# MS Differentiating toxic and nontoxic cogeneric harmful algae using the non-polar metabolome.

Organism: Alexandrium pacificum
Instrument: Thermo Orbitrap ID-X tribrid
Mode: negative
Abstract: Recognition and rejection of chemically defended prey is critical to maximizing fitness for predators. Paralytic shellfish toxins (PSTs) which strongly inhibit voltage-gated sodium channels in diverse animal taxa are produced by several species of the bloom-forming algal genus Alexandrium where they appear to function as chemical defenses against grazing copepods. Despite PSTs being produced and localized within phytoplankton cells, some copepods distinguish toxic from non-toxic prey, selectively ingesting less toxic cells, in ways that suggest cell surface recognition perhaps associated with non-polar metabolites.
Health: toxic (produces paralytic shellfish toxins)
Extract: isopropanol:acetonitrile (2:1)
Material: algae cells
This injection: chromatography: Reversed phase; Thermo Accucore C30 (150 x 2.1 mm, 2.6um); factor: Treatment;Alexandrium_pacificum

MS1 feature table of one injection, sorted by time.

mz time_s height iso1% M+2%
973.512 346 4.9e5 71 35
1119.515 346 3.1e5 79 26
1115.540 346 1.0e5 57 -
705.579 347 5.4e5 56 15
1054.529 347 2.1e5 64 -
1672.914 347 1.8e5 77 -
200.859 347 1.7e5 - -
173.435 347 1.2e5 - -
1041.498 347 1.0e5 - -
242.987 347 9.4e4 - -
757.543 348 1.6e5 42 -
1549.085 348 1.4e5 78 56
825.531 348 1.1e5 - -
724.519 349 4.2e5 45 -
678.529 349 3.4e5 37 -
799.582 349 1.9e5 60 28
783.520 349 1.1e5 - -
988.710 350 2.4e5 58 -
715.532 350 1.9e5 47 -
778.561 350 1.0e5 44 -
804.576 350 4.9e5 47 13
749.605 350 4.1e5 43 14
600.512 350 1.9e5 38 35
748.503 350 1.2e5 - -
750.550 350 1.1e5 - -
749.499 351 4.9e5 44 -
789.565 351 1.5e5 37 -
796.540 351 9.8e4 - -
565.011 351 9.0e4 - -
966.561 351 4.7e5 83 23
1577.050 351 1.9e5 44 -
1258.005 352 3.1e5 87 43
1576.047 352 1.2e5 - -
1257.008 352 8.6e4 - -
551.517 352 4.0e5 - -
775.621 352 2.9e5 49 -
1662.872 352 1.3e5 97 67
637.505 354 1.9e5 49 -
672.534 354 1.9e5 47 41
627.476 354 1.9e5 - -
907.667 354 1.4e5 39 -
1018.530 354 1.4e5 74 -
997.678 354 1.3e5 - -
541.488 354 9.5e4 - -
665.041 354 8.7e4 - -
159.975 354 4.4e5 9 -
1075.713 354 3.1e5 71 26
1123.710 354 1.9e5 73 -
397.889 354 1.8e5 - -
767.571 354 1.8e5 53 32
156.981 354 1.7e5 - -
452.923 354 1.0e5 - -
836.313 354 9.5e4 - -
218.989 354 9.1e4 - -
1013.550 354 9.0e4 - -
777.600 355 5.0e5 45 13
699.568 355 3.6e5 34 13
707.527 355 3.4e5 43 -
708.578 355 1.2e5 52 -
839.310 356 4.2e5 23 -
1047.694 356 9.5e4 87 -
883.523 356 9.6e4 - -
884.526 356 8.9e4 - -
977.490 357 1.9e5 75 -
709.562 357 1.6e5 58 -
986.707 357 1.2e5 76 -
912.504 358 3.1e5 33 -
417.017 358 9.0e4 - -
627.346 359 9.6e4 89 -
735.578 359 8.9e4 47 -
1255.701 360 3.6e5 64 29
1073.698 360 1.9e5 56 -
817.657 360 3.3e5 51 15
679.552 360 1.2e5 49 -
634.622 361 3.1e5 - -
785.536 361 1.8e5 46 -
731.528 361 1.7e5 38 -
294.950 361 1.1e5 - -
667.515 362 1.6e5 47 -
351.008 362 9.0e4 - -
843.672 363 1.1e5 - -
845.615 363 1.1e5 - -
385.010 363 1.0e5 - -
749.605 365 1.4e5 56 -
194.989 365 9.6e4 - -
719.594 365 5.3e5 51 -
1147.713 366 1.5e5 94 -
316.948 366 1.3e5 - -
593.082 366 1.3e5 - -
384.935 366 1.1e5 - -
643.496 366 9.3e4 - -
663.630 366 2.3e5 - -
749.499 366 1.9e5 - -
905.593 366 1.6e5 54 -
781.587 366 1.6e5 42 -
378.918 366 9.3e4 - -
955.544 367 2.4e5 63 -
859.603 367 1.1e5 - -
883.667 367 5.1e5 60 16
716.552 367 2.5e5 - -
690.568 367 1.6e5 43 -
353.004 367 1.2e5 - -
721.672 367 1.1e5 - -
693.531 368 4.4e5 39 -
629.547 368 3.3e5 50 -
638.553 368 3.0e5 52 35
654.500 368 2.0e5 - -
566.551 368 2.0e5 45 -
723.484 368 2.0e5 - -
1180.118 368 1.9e5 95 -
847.631 368 1.4e5 48 -
823.646 368 9.8e4 - -
750.503 368 8.8e4 - -
505.011 369 1.8e5 - -
670.563 369 1.8e5 55 -
820.675 369 1.0e5 - -
966.567 369 9.4e4 - -
401.005 369 9.3e4 - -
899.677 369 9.2e4 64 -
762.548 369 9.0e4 56 -
605.551 369 9.0e4 - -
898.579 370 2.1e5 55 -
626.547 370 1.6e5 - -
387.151 370 8.6e4 - -
1011.571 371 4.3e5 80 28
745.610 371 1.3e5 33 -
886.579 371 1.2e5 - -
326.988 371 8.9e4 - -
707.547 371 8.7e4 - -
599.528 371 4.5e5 36 35
721.540 371 9.2e4 - -
764.566 372 3.4e5 46 15
810.556 372 3.2e5 55 18
686.549 372 1.4e5 64 -
1334.749 372 1.3e5 68 34
775.515 372 1.1e5 56 -
707.527 372 3.3e5 42 -
928.553 372 1.2e5 - -
716.583 373 1.0e5 - -
401.005 373 8.6e4 - -
241.011 374 1.2e5 - -
927.549 374 2.0e5 - -
959.699 375 1.1e5 86 -
1321.329 376 1.7e5 114 107
935.518 376 1.6e5 73 -
695.547 376 1.1e5 55 -
433.012 376 1.0e5 - -
351.008 376 8.9e4 - -
1064.664 376 1.1e5 51 -
715.646 376 9.9e4 - -
692.340 377 3.0e5 30 -
991.491 377 2.2e5 - -
996.676 377 2.5e5 73 29
652.599 377 1.3e5 - -
300.992 377 1.2e5 - -
828.657 378 1.1e5 - -
815.641 378 1.0e5 63 -
771.615 379 2.6e5 59 -
817.657 379 1.9e5 - -
1929.981 379 1.4e5 171 -
1656.031 379 1.4e5 130 97
1410.068 379 1.2e5 - -
721.562 379 1.0e5 42 -
657.512 379 9.8e4 - -
1003.485 379 2.1e5 66 52
765.600 379 1.9e5 68 -
783.559 379 1.8e5 52 -
992.488 379 1.7e5 42 -
801.625 379 1.4e5 35 -
713.536 379 1.4e5 - -
977.461 379 1.4e5 45 55
797.630 379 1.3e5 61 -
1101.468 379 1.2e5 72 43
1021.666 379 1.1e5 70 -
791.616 380 5.0e5 49 19
756.547 380 4.6e5 - -
825.531 380 4.0e5 55 21
827.514 380 2.3e5 55 -
703.507 380 1.4e5 - -
824.535 380 1.2e5 - -
859.603 380 1.1e5 62 -
905.593 380 1.0e5 75 -
291.008 381 1.7e5 - -
509.459 381 1.6e5 - -
1033.723 381 1.2e5 - -
305.023 381 9.2e4 - -
731.528 381 2.0e5 47 -
818.592 382 2.3e5 43 -
813.598 382 2.1e5 64 -
1151.741 382 1.0e5 71 -
218.989 382 9.6e4 - -
881.585 382 8.9e4 - -
1147.746 383 1.6e5 96 -
1281.831 384 3.4e5 78 32
192.989 384 1.2e5 - -
555.007 384 8.9e4 - -
729.662 384 8.7e4 - -
851.641 384 1.5e5 68 -
639.537 384 8.8e4 - -
501.000 384 8.5e4 - -
264.991 385 1.0e5 - -
180.989 385 1.0e5 - -
170.833 385 9.7e4 - -
351.008 385 9.5e4 - -
449.023 385 9.6e4 - -
1141.685 386 1.2e5 89 -
1071.715 386 1.1e5 69 -
773.630 386 5.3e5 52 17
815.626 386 3.3e5 49 -
345.104 386 2.7e5 - -
819.745 386 1.3e5 55 -
435.007 386 1.2e5 - -
1017.773 386 1.2e5 - -
843.672 386 1.1e5 63 -
805.729 386 9.9e4 - -
368.999 386 9.7e4 - -
521.138 386 9.3e4 - -
847.776 386 9.1e4 - -
405.071 386 8.8e4 - -
517.011 386 8.5e4 - -
719.532 387 5.0e5 50 -
725.499 387 4.8e5 48 -
293.176 387 4.6e5 - -
859.667 387 4.1e5 49 -
799.646 387 3.2e5 62 45
1236.004 387 2.7e5 69 -
761.703 387 2.6e5 56 -
1143.701 387 1.9e5 60 -
1209.008 387 1.9e5 - -
1336.765 387 1.8e5 - -
677.645 387 1.6e5 62 -
819.672 387 1.5e5 - -
1025.586 387 1.4e5 62 -
549.527 387 1.4e5 - -
705.510 387 1.2e5 - -
776.722 387 1.1e5 63 -
673.526 387 1.1e5 - -
1069.757 387 1.1e5 - -
724.503 387 1.0e5 - -
813.637 387 9.7e4 - -
651.026 387 8.9e4 - -
667.878 387 8.8e4 - -
983.539 387 3.2e5 - -
927.469 387 2.8e5 63 44
823.646 387 1.6e5 63 -
481.463 387 1.2e5 - -
1117.804 387 1.2e5 84 -
849.661 387 1.2e5 - -
1407.878 387 1.1e5 85 -
901.693 388 4.5e5 62 17
613.504 388 3.7e5 35 -
975.682 388 2.2e5 61 -
713.584 388 1.4e5 - -
173.435 388 1.2e5 - -
709.562 388 1.0e5 - -
1235.024 388 8.8e4 - -
1236.021 389 4.0e5 83 37
647.634 389 3.0e5 54 -
1262.019 389 2.4e5 68 -
174.956 389 1.8e5 - -
973.665 389 1.8e5 61 -
1047.715 389 1.6e5 53 72
747.723 389 1.5e5 - -
563.540 389 1.3e5 - -
692.664 389 1.3e5 - -
467.448 389 1.2e5 - -
1208.028 389 1.1e5 - -
733.672 389 8.8e4 - -
743.677 389 4.0e5 62 -
543.504 389 3.8e5 43 49
869.688 389 3.3e5 54 16
751.515 389 3.2e5 47 -
745.599 389 2.5e5 58 -
1001.506 389 2.3e5 66 32
629.491 389 2.0e5 - -
551.542 389 1.3e5 42 -
750.518 389 1.2e5 - -
713.528 389 9.3e4 - -
755.539 390 4.4e5 43 22
1262.037 390 4.0e5 67 41
1288.035 390 2.9e5 82 43
825.662 390 2.7e5 69 -
745.708 390 2.7e5 54 -
1234.044 390 2.3e5 65 -
1101.729 390 2.2e5 91 -
949.678 390 1.9e5 69 -
1148.054 390 1.7e5 65 -
1003.713 390 1.7e5 - -
619.567 390 1.7e5 52 -
747.687 390 1.5e5 55 -
731.692 390 1.4e5 - -
1049.694 390 1.4e5 - -
943.688 390 1.3e5 - -
895.704 390 1.3e5 - -
1261.040 390 1.1e5 - -
1051.709 390 1.1e5 - -
1004.506 390 1.0e5 - -
851.677 390 1.0e5 73 -
773.739 390 9.4e4 - -
689.645 390 9.4e4 - -
509.495 390 8.7e4 - -
705.677 390 5.0e5 51 14
779.616 390 4.4e5 46 -
825.640 390 2.8e5 54 -
919.688 390 2.2e5 50 -
1274.102 390 2.0e5 75 -
713.557 390 1.2e5 - -
673.650 390 1.0e5 - -
937.699 390 1.0e5 - -
180.973 390 1.0e5 - -
969.704 390 8.8e4 - -
750.706 390 8.6e4 - -
1006.712 391 1.2e5 54 -
661.650 391 9.1e4 - -
951.709 391 4.7e5 64 18
1084.729 391 2.7e5 90 32
791.583 391 2.7e5 64 -
723.578 391 2.5e5 36 -
877.608 391 2.3e5 70 -
808.578 391 1.7e5 - -
789.615 391 1.6e5 56 -
667.509 391 1.5e5 - -
621.518 391 1.5e5 - -
691.661 391 1.4e5 - -
1427.168 391 1.2e5 - -
418.996 391 8.6e4 - -
961.638 392 5.5e5 75 -
709.543 392 5.5e5 46 -
623.573 392 4.6e5 50 -
907.602 392 3.5e5 60 26
810.578 392 3.3e5 - -
921.704 392 3.1e5 56 -
835.590 392 2.4e5 52 -
947.720 392 2.4e5 74 -
1103.745 392 2.0e5 78 -
708.547 392 1.9e5 - -
749.703 392 1.9e5 - -
945.704 392 1.7e5 63 -
960.641 392 1.7e5 - -
955.725 392 1.6e5 80 -
911.698 392 1.4e5 - -
715.573 392 1.4e5 - -
671.619 392 1.3e5 - -
929.651 392 1.2e5 62 -
581.526 392 1.0e5 - -
1100.749 392 9.8e4 - -
817.729 392 9.4e4 - -
294.179 392 9.1e4 - -
719.532 392 2.7e5 - -
885.683 392 2.6e5 66 -
733.543 392 2.5e5 51 -
605.562 392 1.4e5 56 -
565.556 392 1.3e5 - -
1099.716 392 9.1e4 - -
533.006 392 9.1e4 - -
1395.348 393 3.5e5 99 -
1005.741 393 2.4e5 84 -
668.380 393 1.0e5 - -
1277.854 393 9.3e4 - -
1031.608 393 9.0e4 91 -
1358.747 394 3.4e5 65 35
733.708 394 2.2e5 55 -
401.005 394 1.2e5 - -
451.039 394 1.1e5 - -
673.526 394 9.4e4 - -
1097.731 394 5.6e5 81 31
299.099 394 5.5e5 - -
876.380 394 4.6e5 42 -
345.104 394 3.0e5 - -
757.693 394 1.9e5 75 -
323.013 394 1.8e5 - -
763.719 394 1.4e5 70 -
605.551 394 1.1e5 - -
173.436 394 8.7e4 - -
769.580 395 1.3e5 - -
710.594 395 1.9e5 65 -
847.631 395 1.3e5 80 -
961.714 395 1.1e5 74 -
1423.871 395 1.0e5 92 -
1001.698 395 1.0e5 87 -
1237.768 396 1.6e5 86 -
1075.746 396 1.2e5 56 -
997.699 396 1.1e5 67 -
1123.747 396 1.6e5 93 -
383.014 396 8.5e4 - -
1025.587 397 2.4e5 63 -
1051.710 397 1.6e5 73 -
763.609 397 4.4e5 40 -
737.594 397 3.4e5 55 18
159.975 397 2.5e5 - -
923.720 397 1.8e5 60 -
783.599 397 1.3e5 - -
1359.879 397 1.3e5 105 -
1043.789 397 1.2e5 94 -
845.688 397 1.0e5 66 -
864.345 397 9.2e4 - -
643.039 397 8.7e4 - -
771.651 397 8.6e4 - -
930.705 398 4.6e5 61 -
999.694 398 2.3e5 63 -
